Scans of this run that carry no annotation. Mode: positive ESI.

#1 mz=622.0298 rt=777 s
- abundant (> 25 %): 622.031
- less abundant (5–25 %): 540.008 / 619.498 / 339.251 / 173.154 / 267.939 / 229.923 / 393.973 / 553.295 / 265.945 / 248.918 / 329.959 / 620.406 / 221.116 / 99.043
- low abundance (≤ 5 %): 331.950 / 351.960 / 249.931 / 212.919 / 237.115 / 292.925 / 210.949 / 222.092 / 558.020 / 415.978 / 227.928 / 541.023 / 183.031 / 336.943 / 371.968 / 620.284 / 99.120 / 117.094 / 371.354 / 433.988 / 318.220

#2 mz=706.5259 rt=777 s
- abundant (> 25 %): 184.073 / 706.527
- less abundant (5–25 %): 594.399 / 704.528 / 306.137 / 124.999 / 482.276 / 703.569 / 216.139
- low abundance (≤ 5 %): 370.145 / 595.410 / 185.076 / 278.141 / 324.148 / 352.139 / 288.123

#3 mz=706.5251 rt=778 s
- abundant (> 25 %): 184.073 / 706.527
- less abundant (5–25 %): 704.518 / 185.076 / 594.403 / 703.573 / 482.274
- low abundance (≤ 5 %): 125.000 / 216.139 / 436.267 / 438.285 / 260.133 / 352.134 / 306.130 / 595.418

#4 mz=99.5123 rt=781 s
- abundant (> 25 %): 97.009 / 88.004 / 98.003
- less abundant (5–25 %): 78.998
- low abundance (≤ 5 %): 97.067

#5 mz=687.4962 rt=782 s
- abundant (> 25 %): 184.073 / 81.031 / 173.152 / 115.111
- less abundant (5–25 %): 214.155 / 685.439 / 117.090 / 243.175 / 116.116 / 175.133 / 185.133 / 233.175 / 445.312 / 101.098 / 272.203 / 503.353 / 369.264 / 371.240
- low abundance (≤ 5 %): 301.214 / 185.077 / 387.276 / 619.446 / 86.095 / 124.999 / 685.580 / 561.395

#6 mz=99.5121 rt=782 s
- abundant (> 25 %): 88.004 / 97.009
- less abundant (5–25 %): 78.998 / 97.081 / 85.076

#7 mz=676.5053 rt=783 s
- abundant (> 25 %): 117.090 / 184.074 / 115.110 / 175.133 / 173.154
- less abundant (5–25 %): 233.175 / 101.097 / 291.215 / 99.078 / 115.072 / 231.190 / 279.130 / 118.095 / 203.166 / 174.158 / 185.079 / 124.999 / 116.116 / 349.258 / 174.141
- low abundance (≤ 5 %): 232.203 / 159.138 / 673.511 / 341.204 / 176.150 / 674.676 / 124.094 / 87.104 / 153.092 / 335.211 / 183.903 / 185.044 / 673.387 / 146.107 / 176.131 / 674.575

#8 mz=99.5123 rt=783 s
- abundant (> 25 %): 97.009 / 88.004
- less abundant (5–25 %): 89.002 / 78.998 / 83.998 / 84.944 / 98.008

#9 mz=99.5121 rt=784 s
- abundant (> 25 %): 97.009 / 88.005 / 79.998
- less abundant (5–25 %): 89.001 / 98.002 / 78.931 / 78.998

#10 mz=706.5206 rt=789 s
- abundant (> 25 %): 184.074
- less abundant (5–25 %): 117.091 / 173.152 / 175.133 / 703.580 / 115.112 / 704.571 / 233.175 / 124.999 / 704.531 / 185.078
- low abundance (≤ 5 %): 101.096 / 115.074

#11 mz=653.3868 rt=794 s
- abundant (> 25 %): 653.387
- low abundance (≤ 5 %): 617.385 / 615.403 / 650.380 / 651.343 / 651.459 / 309.162 / 233.036 / 390.140 / 482.215 / 181.086 / 101.064 / 343.997 / 519.526 / 97.928 / 113.098 / 335.146 / 620.435 / 139.114 / 119.082 / 184.069 / 81.032 / 123.112 / 538.267 / 650.460 / 240.097 / 616.389 / 649.845 / 355.058 / 651.427 / 170.094 / 173.155 / 325.285 / 174.990 / 214.156 / 349.262

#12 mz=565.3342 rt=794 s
- abundant (> 25 %): 565.334
- less abundant (5–25 %): 562.489 / 282.279 / 310.309 / 85.102
- low abundance (≤ 5 %): 144.009 / 145.103 / 165.084 / 223.098 / 283.280 / 195.098 / 155.183 / 222.195 / 199.161 / 265.106 / 329.196 / 175.982 / 315.144 / 418.389 / 469.104 / 111.006 / 113.065 / 563.139 / 191.140 / 319.150 / 330.155 / 562.384 / 282.307 / 309.323 / 563.437 / 137.053 / 199.058 / 350.130 / 544.476 / 563.317 / 124.086

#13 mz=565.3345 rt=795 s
- abundant (> 25 %): 565.333
- less abundant (5–25 %): 282.278 / 562.493 / 310.308 / 563.495 / 133.100 / 108.980
- low abundance (≤ 5 %): 131.086 / 561.510 / 563.359 / 121.100 / 245.217 / 467.300 / 210.085 / 323.146 / 165.092 / 199.053 / 165.169 / 529.504 / 109.102 / 149.098 / 266.255 / 122.035 / 563.318 / 406.373 / 461.239 / 81.069 / 339.244 / 351.167 / 455.306 / 283.979 / 321.094 / 333.215 / 521.124 / 171.125 / 281.293

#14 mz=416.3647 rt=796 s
- abundant (> 25 %): 416.366 / 151.075
- less abundant (5–25 %): 191.109 / 150.068 / 152.080
- low abundance (≤ 5 %): 177.093 / 205.122 / 164.082 / 135.081 / 192.110 / 184.072

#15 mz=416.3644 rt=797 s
- abundant (> 25 %): 416.365 / 151.075
- less abundant (5–25 %): 191.107 / 150.068 / 152.079
- low abundance (≤ 5 %): 177.091 / 164.083 / 123.080 / 135.080

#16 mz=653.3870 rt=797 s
- abundant (> 25 %): 653.389
- less abundant (5–25 %): 650.473
- low abundance (≤ 5 %): 199.027 / 615.389 / 227.082 / 216.058 / 199.060 / 403.194 / 271.166 / 97.065 / 287.148 / 651.470 / 139.073 / 222.129 / 123.076 / 113.062 / 197.077 / 215.083 / 225.036 / 527.245 / 161.084 / 556.420 / 309.163 / 595.320 / 651.392 / 245.919 / 363.327 / 153.090 / 189.026 / 572.314 / 121.067 / 213.021 / 651.421 / 265.147 / 333.192 / 458.278

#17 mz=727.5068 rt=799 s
- abundant (> 25 %): 727.507 / 184.073
- less abundant (5–25 %): 725.553
- low abundance (≤ 5 %): 185.133 / 243.180 / 725.023 / 185.074 / 86.094 / 272.195 / 115.111 / 173.155 / 340.291 / 117.088 / 725.446 / 271.121 / 337.274 / 725.345 / 542.488

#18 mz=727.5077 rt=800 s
- abundant (> 25 %): 727.508
- less abundant (5–25 %): 184.073
- low abundance (≤ 5 %): 725.536 / 115.112 / 214.159 / 725.025 / 125.000 / 243.175 / 173.155 / 542.489 / 289.243 / 725.661 / 272.199 / 512.365 / 327.080 / 173.124 / 228.090 / 101.098 / 210.078 / 666.470 / 383.232 / 667.545 / 442.282 / 313.199 / 552.319 / 264.262 / 338.275 / 123.040 / 666.533 / 301.734 / 312.143 / 350.194

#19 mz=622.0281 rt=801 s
- abundant (> 25 %): 622.029
- less abundant (5–25 %): 540.006 / 269.931 / 393.970
- low abundance (≤ 5 %): 125.990 / 245.937 / 619.416 / 246.920 / 477.994 / 289.943 / 351.974 / 311.950 / 109.101 / 186.960 / 229.921 / 212.911 / 181.083 / 329.954 / 455.974 / 227.926 / 558.023 / 204.983 / 243.939 / 390.238 / 181.957 / 247.933 / 248.920 / 290.924 / 149.133 / 111.115 / 148.111 / 206.969 / 597.352 / 194.924 / 237.105 / 300.199

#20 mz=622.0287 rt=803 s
- abundant (> 25 %): 622.029
- less abundant (5–25 %): 540.002 / 331.949
- low abundance (≤ 5 %): 287.947 / 254.928 / 620.403 / 393.966 / 212.917 / 204.969 / 413.982 / 558.015 / 619.404 / 349.962 / 267.942 / 477.986 / 248.978 / 185.981 / 619.444 / 246.919 / 282.283 / 311.946 / 244.926 / 118.089 / 228.907 / 125.992 / 334.932 / 455.996 / 476.012 / 591.514 / 111.117 / 410.167 / 238.727 / 100.923 / 415.979 / 202.806 / 250.914

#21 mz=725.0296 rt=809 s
- abundant (> 25 %): 184.073 / 542.490 / 725.031 / 81.029 / 115.110 / 243.175 / 214.153 / 146.979 / 173.156 / 439.199
- less abundant (5–25 %): 495.274 / 309.152 / 383.139 / 272.192 / 543.493 / 175.134 / 185.076 / 185.135 / 99.079 / 289.233 / 679.461 / 117.091 / 163.077 / 722.559 / 327.081

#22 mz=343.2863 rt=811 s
- abundant (> 25 %): 264.268 / 184.075 / 341.269 / 82.062 / 280.896 / 125.000 / 261.898 / 265.282
- less abundant (5–25 %): 252.896 / 186.081 / 185.077 / 299.307 / 267.238 / 173.132 / 279.898 / 298.911 / 181.024 / 209.120 / 183.994 / 97.062 / 322.899 / 249.096 / 183.126 / 219.872 / 157.030 / 262.253 / 266.221 / 311.222 / 133.964 / 207.104 / 128.962 / 287.162 / 287.204 / 207.166 / 300.157 / 323.232

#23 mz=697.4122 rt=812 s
- abundant (> 25 %): 184.073 / 697.413
- less abundant (5–25 %): 124.999

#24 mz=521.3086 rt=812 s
- abundant (> 25 %): 521.308
- less abundant (5–25 %): 184.072 / 281.107
- low abundance (≤ 5 %): 281.047 / 297.073 / 299.060 / 190.905 / 519.373 / 519.301 / 83.088 / 167.055 / 207.028 / 223.073 / 279.093 / 104.106 / 227.043 / 168.079 / 266.183 / 331.083 / 431.320 / 209.025 / 375.246 / 131.094 / 154.057 / 223.088 / 301.166 / 447.284 / 503.138 / 273.122 / 435.986 / 478.661 / 165.045 / 183.097 / 304.979 / 307.158 / 349.202

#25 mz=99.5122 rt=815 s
- abundant (> 25 %): 97.010 / 88.004
- less abundant (5–25 %): 98.008 / 84.946

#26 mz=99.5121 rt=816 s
- abundant (> 25 %): 88.004 / 97.010
- less abundant (5–25 %): 79.000 / 83.997 / 89.000

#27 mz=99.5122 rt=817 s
- abundant (> 25 %): 97.010 / 88.005
- less abundant (5–25 %): 98.007 / 78.992 / 89.003 / 92.943

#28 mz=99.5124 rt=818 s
- abundant (> 25 %): 97.010 / 88.005
- less abundant (5–25 %): 78.999 / 89.002
- low abundance (≤ 5 %): 87.944

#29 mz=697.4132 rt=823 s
- abundant (> 25 %): 184.073 / 697.414
- less abundant (5–25 %): 124.999

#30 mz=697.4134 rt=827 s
- abundant (> 25 %): 184.073 / 697.411
- less abundant (5–25 %): 124.999

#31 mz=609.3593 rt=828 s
- abundant (> 25 %): 609.360
- low abundance (≤ 5 %): 403.212 / 228.094 / 184.077 / 323.310 / 606.534 / 355.070 / 563.000 / 281.262 / 565.550 / 323.194 / 325.290 / 607.335 / 275.129 / 325.221 / 209.075 / 305.136 / 138.092 / 359.071 / 421.254 / 477.226 / 123.039 / 177.160 / 563.366 / 352.356 / 544.419 / 237.240 / 340.078 / 149.128 / 123.115 / 167.907 / 243.234 / 327.344 / 537.340 / 547.466 / 607.437

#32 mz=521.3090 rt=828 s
- abundant (> 25 %): 521.309
- less abundant (5–25 %): 184.074 / 299.060
- low abundance (≤ 5 %): 519.293 / 518.464 / 401.982 / 519.417 / 169.051 / 99.045 / 460.743 / 179.067 / 196.000 / 213.025 / 423.127 / 95.086 / 114.103 / 519.355 / 309.166 / 301.055 / 174.983 / 200.798 / 266.996 / 225.034 / 152.025 / 167.060 / 383.752 / 205.976 / 163.026 / 434.005 / 519.240 / 237.116 / 271.122 / 335.180 / 477.829 / 124.023 / 261.067

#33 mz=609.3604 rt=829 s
- abundant (> 25 %): 609.361
- low abundance (≤ 5 %): 606.425 / 282.276 / 323.318 / 607.308 / 607.592 / 291.204 / 537.267 / 172.029 / 115.079 / 253.885 / 300.114 / 176.117 / 80.021 / 373.127 / 161.132 / 159.034 / 607.461 / 371.318 / 279.124 / 139.037 / 81.029 / 263.124 / 485.960 / 287.024 / 293.142 / 331.158 / 506.803 / 101.060 / 573.527 / 581.168 / 199.058 / 310.315 / 340.148 / 164.080 / 181.079

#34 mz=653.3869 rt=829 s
- abundant (> 25 %): 653.386
- less abundant (5–25 %): 609.430
- low abundance (≤ 5 %): 608.421 / 541.260 / 650.438 / 419.189 / 184.070 / 255.127 / 249.115 / 147.069 / 264.267 / 586.343 / 116.074 / 266.177 / 587.142 / 607.365 / 648.253 / 272.123 / 157.111 / 195.106 / 331.146 / 263.157 / 278.334 / 649.440 / 651.507 / 335.189 / 581.273 / 183.996 / 369.227 / 507.282 / 632.617 / 117.057 / 170.094 / 131.070 / 250.179 / 263.122

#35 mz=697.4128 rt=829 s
- abundant (> 25 %): 184.073 / 697.414
- less abundant (5–25 %): 124.999
- low abundance (≤ 5 %): 86.098

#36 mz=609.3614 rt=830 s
- abundant (> 25 %): 609.357
- low abundance (≤ 5 %): 194.090 / 176.034 / 324.291 / 349.179 / 481.295 / 89.059 / 607.383 / 151.111 / 367.141 / 539.261 / 321.126 / 125.055 / 586.532 / 248.988 / 435.263 / 607.298 / 117.091 / 235.129 / 271.115 / 607.565 / 123.040 / 155.183 / 227.092 / 233.198 / 102.013 / 130.087 / 243.082 / 278.737 / 533.482 / 137.093 / 206.853 / 223.021 / 425.136 / 589.644 / 606.491

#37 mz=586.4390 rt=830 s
- abundant (> 25 %): 586.441 / 474.312 / 306.124 / 362.188 / 530.381 / 418.258 / 475.315
- less abundant (5–25 %): 299.138 / 282.167 / 250.062 / 419.254 / 227.057 / 165.057 / 363.190 / 438.797 / 83.021 / 531.390 / 567.924 / 174.982 / 267.120 / 324.212 / 123.039 / 137.096 / 240.177 / 127.043 / 474.103 / 197.043 / 217.122 / 325.213 / 191.071 / 424.239 / 250.136 / 353.165 / 147.116 / 379.159 / 159.119

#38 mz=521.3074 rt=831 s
- abundant (> 25 %): 521.307
- less abundant (5–25 %): 184.069
- low abundance (≤ 5 %): 226.049 / 381.185 / 123.083 / 224.064 / 293.139 / 251.092 / 125.095 / 501.355 / 178.999 / 519.287 / 257.186 / 495.223 / 177.971 / 291.944 / 433.792 / 177.166 / 287.110 / 449.205 / 419.180 / 518.238 / 229.140 / 229.197 / 239.125 / 277.245 / 361.286 / 397.788 / 415.014 / 507.108 / 115.076 / 125.000 / 225.045 / 353.266 / 402.240 / 421.305

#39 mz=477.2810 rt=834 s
- abundant (> 25 %): 477.283
- less abundant (5–25 %): 475.301 / 251.040
- low abundance (≤ 5 %): 123.040 / 141.093 / 155.020 / 420.226 / 183.071 / 249.116 / 425.680 / 423.188 / 99.046 / 111.041 / 271.241 / 362.179 / 434.277 / 179.018 / 217.015 / 139.116 / 310.064 / 474.330 / 277.126 / 348.141 / 313.205 / 471.975 / 205.087 / 404.207 / 475.372 / 137.100 / 138.907 / 180.871 / 189.110 / 343.767 / 253.001 / 474.406 / 475.232

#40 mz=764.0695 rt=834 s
- abundant (> 25 %): 184.073
- less abundant (5–25 %): 760.583 / 117.090 / 761.587 / 115.111 / 175.133 / 125.001 / 185.077
- low abundance (≤ 5 %): 291.222 / 101.070 / 115.077 / 101.096 / 173.142

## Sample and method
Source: Homo sapiens
Acquired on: maXis 4G
Preparation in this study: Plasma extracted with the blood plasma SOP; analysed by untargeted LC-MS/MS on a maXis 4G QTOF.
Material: blood plasma
Clinical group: healthy
Dataset: Nobel twin study blood plasma
Keywords: blood, serum, twins, NAFLD, Cirrhosis
